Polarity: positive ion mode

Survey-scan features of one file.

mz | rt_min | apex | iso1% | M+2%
344.185 | 3.52 | 2.2e1 | - | -
473.270 | 3.52 | 1.9e1 | - | -
131.072 | 3.53 | 2.1e1 | - | -
757.207 | 3.53 | 1.8e1 | - | -
754.177 | 3.53 | 2.5e1 | - | -
259.108 | 3.54 | 3.0e1 | - | -
691.118 | 3.55 | 2.7e1 | - | -
530.009 | 3.55 | 2.1e1 | - | -
117.091 | 3.57 | 5.5e1 | - | -
594.798 | 3.57 | 4.2e1 | - | -
236.098 | 3.57 | 3.1e1 | - | -
263.141 | 3.58 | 1.7e1 | - | -
377.180 | 3.59 | 4.6e1 | - | -
147.044 | 3.59 | 1.6e1 | - | -
295.127 | 3.61 | 4.1e1 | - | -
327.202 | 3.61 | 3.8e1 | - | -
293.123 | 3.62 | 3.1e1 | - | -
634.567 | 3.62 | 2.1e1 | - | -
675.093 | 3.62 | 2.0e1 | - | -
1199.237 | 3.62 | 2.0e1 | - | -
725.061 | 3.62 | 1.6e1 | - | -
635.068 | 3.63 | 6.0e1 | 39 | -
1795.358 | 3.63 | 5.8e1 | - | -
1217.216 | 3.63 | 4.6e1 | - | -
580.767 | 3.63 | 3.4e1 | - | -
338.549 | 3.63 | 2.6e1 | - | -
609.614 | 3.63 | 2.2e1 | - | -
924.642 | 3.63 | 2.2e1 | - | -
925.126 | 3.63 | 1.9e1 | - | -
597.142 | 3.64 | 4.9e1 | - | -
427.157 | 3.64 | 4.6e1 | - | -
461.114 | 3.64 | 3.2e1 | - | -
682.055 | 3.64 | 2.2e1 | - | -
547.580 | 3.64 | 1.9e1 | - | -
693.078 | 3.64 | 6.5e1 | 27 | -
495.301 | 3.64 | 2.9e1 | - | -
130.160 | 3.64 | 2.2e1 | - | -
349.261 | 3.64 | 1.5e1 | - | -
495.293 | 3.65 | 2.7e1 | - | -
239.134 | 3.65 | 1.8e1 | - | -
501.113 | 3.66 | 2.6e1 | - | -
565.156 | 3.68 | 3.9e1 | - | -
141.958 | 3.69 | 3.4e1 | - | -
489.100 | 3.69 | 2.3e1 | - | -
452.177 | 3.70 | 4.9e1 | - | -
262.120 | 3.70 | 1.6e1 | - | -
115.967 | 3.70 | 1.6e1 | - | -
169.979 | 3.70 | 1.5e1 | - | -
431.107 | 3.71 | 1.9e1 | - | -
243.048 | 3.72 | 6.6e1 | - | -
147.047 | 3.72 | 5.9e1 | - | -
317.221 | 3.72 | 3.7e1 | - | -
383.154 | 3.72 | 2.0e1 | - | -
186.959 | 3.74 | 3.4e1 | - | -
111.984 | 3.74 | 1.9e1 | - | -
637.134 | 3.77 | 3.9e1 | - | -
728.197 | 3.77 | 1.9e1 | - | -
667.839 | 3.77 | 1.8e1 | 106 | -
130.966 | 3.78 | 4.8e1 | - | -
141.961 | 3.78 | 4.6e1 | - | -
245.185 | 3.79 | 4.5e1 | - | -
451.130 | 3.79 | 2.6e1 | - | -
876.206 | 3.80 | 2.4e1 | - | -
744.217 | 3.81 | 2.6e1 | - | -
1217.251 | 3.82 | 5.8e1 | - | -
1794.365 | 3.82 | 4.6e1 | - | -
1218.218 | 3.82 | 2.9e1 | - | -
318.202 | 3.82 | 2.8e1 | - | -
1796.397 | 3.82 | 2.7e1 | - | -
610.099 | 3.82 | 2.6e1 | - | -
609.607 | 3.82 | 1.8e1 | - | -
924.122 | 3.82 | 1.6e1 | - | -
187.109 | 3.82 | 1.5e1 | - | -
1216.221 | 3.83 | 7.1e1 | - | -
680.064 | 3.83 | 7.1e1 | - | -
614.146 | 3.83 | 6.8e1 | - | -
607.600 | 3.83 | 6.1e1 | - | -
604.132 | 3.83 | 5.7e1 | - | -
681.072 | 3.83 | 5.6e1 | - | -
338.549 | 3.83 | 3.9e1 | - | -
925.132 | 3.83 | 1.8e1 | - | -
393.207 | 3.84 | 2.6e1 | - | -
724.059 | 3.84 | 2.6e1 | - | -
605.127 | 3.84 | 1.8e1 | - | -
933.260 | 3.86 | 3.7e1 | - | -
318.035 | 3.86 | 2.3e1 | - | -
607.112 | 3.86 | 1.6e1 | - | -
1217.224 | 3.87 | 4.9e1 | - | -
440.118 | 3.87 | 3.0e1 | - | -
1164.302 | 3.88 | 3.9e1 | - | -
461.102 | 3.88 | 3.8e1 | - | -
302.209 | 3.88 | 2.9e1 | - | -
189.125 | 3.88 | 1.7e1 | - | -
263.138 | 3.88 | 1.5e1 | - | -
1198.211 | 3.89 | 6.4e1 | - | -
600.114 | 3.89 | 5.8e1 | 49 | 21
207.139 | 3.89 | 4.8e1 | - | -
1763.414 | 3.89 | 3.2e1 | - | -
600.606 | 3.89 | 2.6e1 | 108 | -
619.091 | 3.90 | 4.1e1 | - | -
